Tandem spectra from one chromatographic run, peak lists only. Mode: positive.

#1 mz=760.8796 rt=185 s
141.101 : 13
169.097 : 21
213.085 : 23
240.132 : 48
241.081 : 28
259.091 : 14
298.138 : 15
332.146 : 13
342.128 : 100
343.130 : 24
360.138 : 27
413.164 : 50
431.175 : 16
444.243 : 15
541.295 : 25
542.302 : 17
545.796 : 12
546.291 : 11
550.301 : 11
612.335 : 30
677.956 : 13
739.960 : 17

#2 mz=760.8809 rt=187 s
102.052 : 16
169.096 : 51
195.074 : 14
213.086 : 18
240.134 : 38
241.082 : 26
259.091 : 24
311.166 : 14
342.127 : 100
343.132 : 25
360.138 : 23
380.223 : 19
413.163 : 59
414.170 : 13
431.171 : 20
444.242 : 27
461.748 : 12
479.261 : 23
541.299 : 18
545.790 : 18
612.328 : 33
683.372 : 15

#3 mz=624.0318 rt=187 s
393.968 : 3
455.985 : 2
475.991 : 3
477.987 : 4
540.005 : 11
558.015 : 4
622.029 : 100
624.032 : 2

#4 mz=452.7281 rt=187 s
110.070 : 35
120.079 : 20
129.102 : 28
136.074 : 100
137.076 : 14
141.065 : 13
156.076 : 29
157.062 : 16
159.076 : 22
175.074 : 10
175.120 : 12
181.105 : 9
183.148 : 21
186.086 : 10
211.141 : 12
215.111 : 12
216.098 : 13
227.115 : 15
257.124 : 10
266.161 : 11
425.248 : 9
442.276 : 27

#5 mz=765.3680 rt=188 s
110.071 : 100
129.101 : 15
136.083 : 16
157.098 : 16
175.116 : 22
181.109 : 25
209.102 : 50
238.131 : 20
259.111 : 17
266.122 : 29
337.197 : 65
338.199 : 25
365.193 : 71
408.233 : 29
436.230 : 32
622.292 : 15
651.804 : 22
652.311 : 25
652.801 : 20
677.967 : 17
716.325 : 14
765.365 : 93

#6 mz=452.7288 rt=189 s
110.070 : 29
115.089 : 15
129.100 : 37
136.074 : 100
141.064 : 19
155.079 : 18
156.078 : 16
157.059 : 30
173.090 : 16
175.118 : 20
187.105 : 28
209.103 : 18
211.146 : 28
227.112 : 19
266.154 : 18
270.166 : 27
286.188 : 17
382.238 : 17
383.240 : 19
405.260 : 16
406.229 : 16
442.279 : 41

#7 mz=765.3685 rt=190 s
110.071 : 76
157.096 : 10
175.118 : 40
181.107 : 34
209.102 : 45
238.128 : 18
266.122 : 19
287.132 : 11
337.198 : 57
338.197 : 16
365.191 : 61
366.190 : 11
408.232 : 19
436.227 : 42
488.281 : 11
622.293 : 12
651.805 : 36
652.304 : 17
652.811 : 12
715.832 : 10
745.380 : 17
765.368 : 100

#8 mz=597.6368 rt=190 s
102.054 : 23
104.051 : 14
110.072 : 30
115.085 : 18
129.101 : 100
136.072 : 15
143.117 : 13
147.109 : 12
167.118 : 11
174.060 : 20
175.119 : 32
195.083 : 14
201.124 : 15
240.136 : 10
303.098 : 31
319.168 : 23
350.232 : 12
533.765 : 17
573.786 : 12
574.290 : 13
582.294 : 18
582.792 : 13

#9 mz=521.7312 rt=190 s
110.069 : 32
120.081 : 44
129.102 : 100
136.076 : 32
152.057 : 22
157.099 : 23
171.111 : 33
175.116 : 33
195.115 : 25
198.088 : 26
212.102 : 25
214.125 : 23
223.156 : 21
244.128 : 21
244.170 : 26
255.106 : 22
286.145 : 21
300.147 : 26
330.074 : 21
330.676 : 27
351.165 : 27
375.239 : 30

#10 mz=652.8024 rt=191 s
102.055 : 16
110.071 : 12
129.102 : 100
136.070 : 14
147.113 : 18
152.054 : 12
184.103 : 12
213.087 : 15
217.084 : 12
226.117 : 37
227.125 : 12
258.146 : 31
276.156 : 13
344.128 : 19
361.199 : 15
394.164 : 13
400.221 : 12
413.162 : 14
415.160 : 16
544.200 : 38
545.206 : 23
652.804 : 16

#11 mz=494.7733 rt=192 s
110.071 : 28
120.078 : 28
128.106 : 22
129.102 : 56
130.083 : 22
136.074 : 32
169.097 : 28
169.133 : 19
171.109 : 27
173.129 : 100
175.118 : 22
187.111 : 16
195.107 : 16
197.124 : 22
198.086 : 21
226.157 : 25
240.136 : 19
275.133 : 20
299.176 : 15
304.147 : 24
324.200 : 15
485.273 : 15

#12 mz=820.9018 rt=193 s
102.054 : 24
169.096 : 28
203.102 : 20
213.085 : 39
240.130 : 20
241.082 : 30
259.091 : 18
298.139 : 24
299.138 : 21
342.127 : 100
343.130 : 24
360.140 : 20
413.166 : 57
414.167 : 23
431.171 : 18
472.277 : 27
596.812 : 17
605.813 : 29
606.316 : 24
640.365 : 25
641.365 : 19
818.424 : 17

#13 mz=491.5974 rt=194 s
110.071 : 42
129.102 : 59
130.104 : 18
136.076 : 40
141.102 : 23
169.096 : 37
169.132 : 63
173.127 : 100
175.118 : 42
181.096 : 17
185.092 : 25
197.128 : 16
201.122 : 35
212.137 : 26
226.117 : 17
240.132 : 22
244.124 : 19
253.158 : 18
284.159 : 23
286.148 : 20
292.163 : 27
350.206 : 34

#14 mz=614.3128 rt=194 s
129.103 : 31
131.117 : 100
147.111 : 32
155.081 : 43
182.092 : 28
183.146 : 43
200.103 : 39
201.086 : 31
208.095 : 53
218.148 : 52
225.122 : 79
226.125 : 24
242.149 : 84
313.183 : 24
328.199 : 35
329.181 : 29
339.202 : 60
346.207 : 42
410.235 : 25
541.183 : 25
556.340 : 94
557.345 : 35

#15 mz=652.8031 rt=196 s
102.054 : 15
129.102 : 100
130.085 : 15
130.104 : 14
147.112 : 17
185.093 : 8
209.093 : 15
210.095 : 8
213.086 : 37
215.137 : 17
226.117 : 55
244.129 : 17
258.143 : 28
276.155 : 22
344.125 : 25
387.165 : 8
389.237 : 8
415.162 : 13
516.215 : 8
544.206 : 23
545.207 : 14
652.802 : 30

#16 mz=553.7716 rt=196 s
102.055 : 34
129.102 : 100
130.051 : 24
143.115 : 22
147.113 : 37
159.077 : 30
169.099 : 22
171.076 : 19
187.070 : 23
189.088 : 37
203.104 : 21
215.103 : 25
217.080 : 20
219.077 : 24
227.065 : 71
230.147 : 35
243.096 : 28
245.075 : 32
258.105 : 19
275.208 : 24
316.114 : 19
376.117 : 21

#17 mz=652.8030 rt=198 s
129.102 : 100
130.085 : 19
147.110 : 29
184.107 : 19
201.085 : 15
213.085 : 35
213.122 : 14
226.118 : 55
227.063 : 13
240.130 : 24
244.124 : 16
247.077 : 14
258.142 : 16
276.150 : 19
337.151 : 13
339.196 : 13
344.123 : 24
389.242 : 12
415.164 : 27
544.205 : 22
545.212 : 12
652.801 : 22

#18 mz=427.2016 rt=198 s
98.061 : 39
104.054 : 72
110.070 : 36
120.080 : 100
129.102 : 48
138.066 : 27
146.061 : 68
158.094 : 29
174.057 : 70
175.118 : 70
183.110 : 34
209.134 : 27
226.116 : 32
235.106 : 50
255.152 : 28
263.102 : 33
274.155 : 32
283.164 : 58
314.156 : 27
314.186 : 29
401.223 : 41
409.215 : 33

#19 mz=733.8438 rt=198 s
129.101 : 28
143.119 : 12
147.112 : 11
187.069 : 18
197.132 : 11
227.064 : 80
245.076 : 45
258.110 : 13
275.210 : 10
286.104 : 13
288.117 : 32
288.152 : 11
298.100 : 11
316.113 : 100
317.117 : 34
321.165 : 11
349.207 : 24
355.118 : 11
387.150 : 86
388.150 : 14
462.289 : 13
486.219 : 22

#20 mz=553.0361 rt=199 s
129.102 : 100
130.048 : 26
143.117 : 40
147.113 : 21
152.054 : 26
157.057 : 21
159.076 : 63
171.110 : 26
187.071 : 49
189.087 : 49
199.070 : 39
201.123 : 19
217.079 : 25
227.066 : 95
240.135 : 32
245.073 : 46
258.107 : 21
275.206 : 21
286.102 : 39
288.118 : 23
316.114 : 43
446.220 : 20

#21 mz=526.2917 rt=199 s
102.052 : 21
110.072 : 34
129.100 : 75
136.073 : 26
147.113 : 46
169.132 : 23
185.166 : 18
189.086 : 34
197.163 : 22
199.068 : 23
215.142 : 23
217.081 : 32
226.114 : 25
226.152 : 39
227.154 : 24
243.132 : 18
244.163 : 100
260.196 : 19
272.085 : 18
290.098 : 36
357.248 : 32
363.165 : 18

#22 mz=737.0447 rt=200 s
102.053 : 11
129.100 : 33
136.074 : 19
167.091 : 11
169.098 : 24
181.097 : 11
189.087 : 17
200.104 : 11
227.065 : 41
240.094 : 14
245.074 : 36
258.108 : 20
276.115 : 12
286.106 : 13
288.116 : 45
316.113 : 100
317.118 : 29
341.142 : 14
349.206 : 25
387.150 : 55
388.154 : 11
486.212 : 14

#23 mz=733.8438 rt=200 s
102.057 : 9
147.113 : 21
171.112 : 11
187.070 : 9
217.080 : 19
227.066 : 34
240.129 : 13
245.077 : 23
258.106 : 10
286.100 : 14
288.116 : 27
289.124 : 12
316.113 : 100
317.116 : 21
349.207 : 26
355.121 : 11
369.138 : 10
387.148 : 61
388.151 : 10
456.212 : 10
462.291 : 12
502.176 : 12

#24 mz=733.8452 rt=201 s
129.102 : 10
130.049 : 6
143.116 : 6
147.112 : 7
171.109 : 5
217.081 : 7
227.065 : 42
245.076 : 29
248.159 : 7
258.108 : 7
286.102 : 6
288.118 : 35
298.101 : 7
316.112 : 100
317.115 : 17
349.206 : 18
350.208 : 7
387.148 : 54
388.152 : 9
462.290 : 8
486.216 : 9
518.244 : 6

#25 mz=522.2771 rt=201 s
120.081 : 20
129.101 : 54
130.084 : 14
136.075 : 100
147.112 : 19
155.081 : 17
169.133 : 17
181.098 : 17
186.123 : 22
213.123 : 15
240.132 : 21
254.113 : 16
257.161 : 23
258.144 : 42
259.144 : 18
271.139 : 19
275.168 : 18
292.129 : 17
315.167 : 14
316.673 : 18
321.664 : 18
509.267 : 15

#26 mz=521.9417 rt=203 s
110.070 : 22
120.079 : 47
129.102 : 80
136.074 : 100
147.112 : 38
155.079 : 24
169.133 : 23
172.109 : 20
186.121 : 42
195.111 : 24
240.134 : 20
249.124 : 20
257.158 : 21
258.144 : 36
271.139 : 24
297.150 : 24
316.672 : 25
330.667 : 21
398.205 : 20
438.230 : 29
439.240 : 19
509.275 : 20

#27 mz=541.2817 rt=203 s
110.071 : 42
120.081 : 40
129.103 : 56
143.117 : 76
147.074 : 32
156.077 : 95
157.130 : 36
159.074 : 32
167.080 : 41
171.113 : 59
187.071 : 69
215.137 : 53
216.097 : 50
226.153 : 60
227.112 : 100
286.140 : 52
287.130 : 71
329.182 : 35
357.177 : 43
386.205 : 35
387.190 : 32
400.221 : 34

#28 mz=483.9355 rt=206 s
110.071 : 85
120.080 : 13
129.101 : 38
141.066 : 13
155.091 : 18
156.076 : 70
157.095 : 16
157.133 : 12
171.112 : 15
171.148 : 100
181.107 : 15
186.087 : 40
192.077 : 14
199.142 : 28
200.138 : 16
209.101 : 29
228.132 : 38
257.122 : 19
266.160 : 38
299.169 : 13
319.137 : 25
337.197 : 11

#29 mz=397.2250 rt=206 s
115.958 : 43
120.080 : 100
129.102 : 40
130.084 : 51
136.074 : 19
147.111 : 58
153.103 : 14
155.081 : 22
159.073 : 14
162.090 : 23
171.113 : 53
173.126 : 40
181.099 : 30
185.090 : 27
199.107 : 25
207.112 : 65
217.135 : 16
230.149 : 19
235.104 : 19
248.159 : 66
282.144 : 35
349.208 : 26

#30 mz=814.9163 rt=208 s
129.102 : 82
171.076 : 50
213.084 : 56
226.155 : 47
229.080 : 34
246.182 : 40
284.120 : 52
286.138 : 100
326.098 : 36
355.162 : 80
355.193 : 53
361.125 : 34
373.170 : 43
383.193 : 42
456.203 : 56
471.323 : 84
578.311 : 60
578.814 : 63
579.306 : 34
628.836 : 32
642.397 : 45
814.909 : 77

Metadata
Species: Homo sapiens
Acquired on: maXis
Preparation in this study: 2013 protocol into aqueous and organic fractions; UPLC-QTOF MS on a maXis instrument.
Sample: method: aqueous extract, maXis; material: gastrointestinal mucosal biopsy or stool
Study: Human dataset
Tags: Human, Gastrointestinal tract
MassIVE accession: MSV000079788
